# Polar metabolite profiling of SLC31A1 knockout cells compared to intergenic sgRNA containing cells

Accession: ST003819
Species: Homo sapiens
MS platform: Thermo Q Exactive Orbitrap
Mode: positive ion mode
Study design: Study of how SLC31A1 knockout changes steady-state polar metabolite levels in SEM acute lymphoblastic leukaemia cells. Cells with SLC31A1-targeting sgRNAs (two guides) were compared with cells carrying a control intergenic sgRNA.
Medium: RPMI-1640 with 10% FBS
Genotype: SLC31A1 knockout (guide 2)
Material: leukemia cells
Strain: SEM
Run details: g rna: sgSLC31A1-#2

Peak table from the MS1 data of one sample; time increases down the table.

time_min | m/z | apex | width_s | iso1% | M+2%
2.89 | 139.098 | 1.4e5 | 28 | - | -
2.89 | 135.055 | 1.4e5 | 16 | - | -
2.89 | 175.098 | 1.3e5 | 20 | - | -
2.89 | 216.050 | 1.3e5 | 9 | - | -
2.89 | 148.087 | 1.2e5 | 15 | - | -
2.89 | 87.055 | 1.2e5 | 13 | - | -
2.91 | 157.061 | 7.8e5 | 14 | - | -
2.91 | 74.060 | 3.2e5 | 13 | - | -
2.91 | 313.136 | 3.1e5 | 22 | - | -
2.91 | 345.162 | 2.4e5 | 47 | - | -
2.91 | 143.045 | 1.4e5 | 13 | - | -
2.91 | 125.035 | 1.4e5 | 14 | - | -
2.91 | 72.044 | 1.3e5 | 15 | - | -
2.91 | 139.039 | 1.3e5 | 38 | - | -
2.91 | 212.055 | 1.2e5 | 17 | - | -
2.93 | 102.055 | 1.1e6 | 13 | - | -
2.93 | 196.060 | 8.7e5 | 27 | - | -
2.93 | 118.050 | 4.3e5 | 9 | - | -
2.93 | 180.065 | 3.3e5 | 19 | - | -
2.93 | 184.097 | 3.0e5 | 14 | - | -
2.93 | 212.087 | 2.4e5 | 51 | - | -
2.93 | 261.121 | 1.7e5 | 86 | - | -
2.93 | 144.077 | 1.2e5 | 19 | - | -
2.95 | 98.071 | 6.6e5 | 16 | - | -
2.95 | 170.081 | 5.2e5 | 12 | - | -
2.95 | 137.082 | 4.5e5 | 14 | - | -
2.95 | 158.117 | 4.2e5 | 13 | - | -
2.95 | 73.076 | 4.0e5 | 17 | - | -
2.95 | 174.076 | 2.8e5 | 21 | - | -
2.95 | 102.066 | 2.4e5 | 16 | - | -
2.95 | 155.092 | 2.1e5 | 13 | - | -
2.95 | 168.077 | 2.0e5 | 14 | - | -
2.95 | 140.071 | 1.8e5 | 21 | - | -
2.95 | 141.077 | 1.8e5 | 14 | - | -
2.95 | 169.108 | 1.8e5 | 10 | - | -
2.95 | 117.066 | 1.6e5 | 24 | - | -
2.95 | 181.108 | 1.6e5 | 12 | - | -
2.95 | 224.103 | 1.5e5 | 19 | - | -
2.95 | 343.146 | 1.2e5 | 36 | - | -
2.95 | 208.119 | 1.2e5 | 10 | - | -
2.97 | 265.070 | 3.2e5 | 14 | - | -
2.97 | 169.049 | 2.4e5 | 14 | - | -
2.97 | 79.021 | 1.8e5 | 10 | - | -
2.97 | 178.071 | 1.6e5 | 9 | - | -
2.97 | 86.096 | 1.6e5 | 53 | - | -
2.97 | 145.043 | 1.5e5 | 22 | - | -
2.97 | 147.080 | 1.5e5 | 78 | - | -
2.97 | 371.091 | 1.5e5 | 16 | - | -
2.97 | 229.082 | 1.4e5 | 23 | - | -
2.97 | 178.097 | 1.3e5 | 24 | - | -
2.97 | 153.077 | 1.2e5 | 13 | - | -
2.99 | 163.039 | 4.4e5 | 10 | - | -
2.99 | 134.081 | 4.1e5 | 13 | - | -
2.99 | 181.049 | 2.9e5 | 10 | - | -
2.99 | 150.055 | 2.5e5 | 12 | - | -
2.99 | 761.991 | 2.5e5 | 19 | - | -
2.99 | 409.015 | 2.3e5 | 16 | - | -
2.99 | 228.069 | 2.0e5 | 14 | - | -
2.99 | 430.997 | 1.8e5 | 16 | - | -
2.99 | 296.087 | 1.7e5 | 21 | - | -
2.99 | 150.058 | 1.5e5 | 12 | - | -
2.99 | 181.061 | 1.3e5 | 29 | - | -
3.01 | 192.069 | 5.7e5 | 13 | - | -
3.01 | 159.076 | 3.2e5 | 13 | - | -
3.01 | 143.081 | 3.1e5 | 22 | - | -
3.01 | 193.108 | 1.4e5 | 22 | - | -
3.01 | 160.097 | 1.4e5 | 96 | - | -
3.01 | 212.105 | 1.4e5 | 30 | - | -
3.01 | 124.039 | 1.3e5 | 93 | - | -
3.01 | 338.080 | 1.3e5 | 14 | - | -
3.01 | 313.123 | 1.2e5 | 12 | - | -
3.01 | 514.931 | 1.1e5 | 55 | - | -
3.02 | 268.960 | 7.9e5 | 60 | - | -
3.02 | 144.066 | 6.5e5 | 16 | - | -
3.02 | 194.118 | 5.1e5 | 115 | - | -
3.02 | 126.091 | 2.8e5 | 86 | - | -
3.02 | 284.934 | 2.0e5 | 62 | - | -
3.02 | 191.093 | 1.5e5 | 27 | - | -
3.02 | 251.016 | 1.4e5 | 10 | - | -
3.02 | 259.114 | 1.4e5 | 24 | - | -
3.02 | 125.017 | 1.4e5 | 12 | - | -
3.02 | 145.097 | 1.3e5 | 24 | - | -
3.04 | 190.107 | 8.4e5 | 133 | - | -
3.04 | 194.085 | 7.9e5 | 117 | - | -
3.04 | 85.076 | 5.7e5 | 5 | - | -
3.04 | 167.093 | 4.2e5 | 13 | - | -
3.04 | 158.081 | 2.3e5 | 46 | - | -
3.04 | 227.055 | 2.1e5 | 19 | - | -
3.04 | 164.082 | 1.9e5 | 23 | - | -
3.04 | 455.178 | 1.8e5 | 28 | - | -
3.04 | 282.206 | 1.8e5 | 28 | - | -
3.04 | 218.081 | 1.7e5 | 21 | - | -
3.04 | 180.077 | 1.7e5 | 13 | - | -
3.06 | 86.060 | 4.9e5 | 119 | - | -
3.06 | 184.060 | 3.5e5 | 20 | - | -
3.06 | 137.023 | 2.5e5 | 12 | - | -
3.06 | 215.139 | 1.9e5 | 20 | - | -
3.06 | 601.265 | 1.5e5 | 38 | - | -
3.06 | 141.102 | 1.3e5 | 15 | - | -
3.08 | 242.066 | 4.1e5 | 14 | - | -
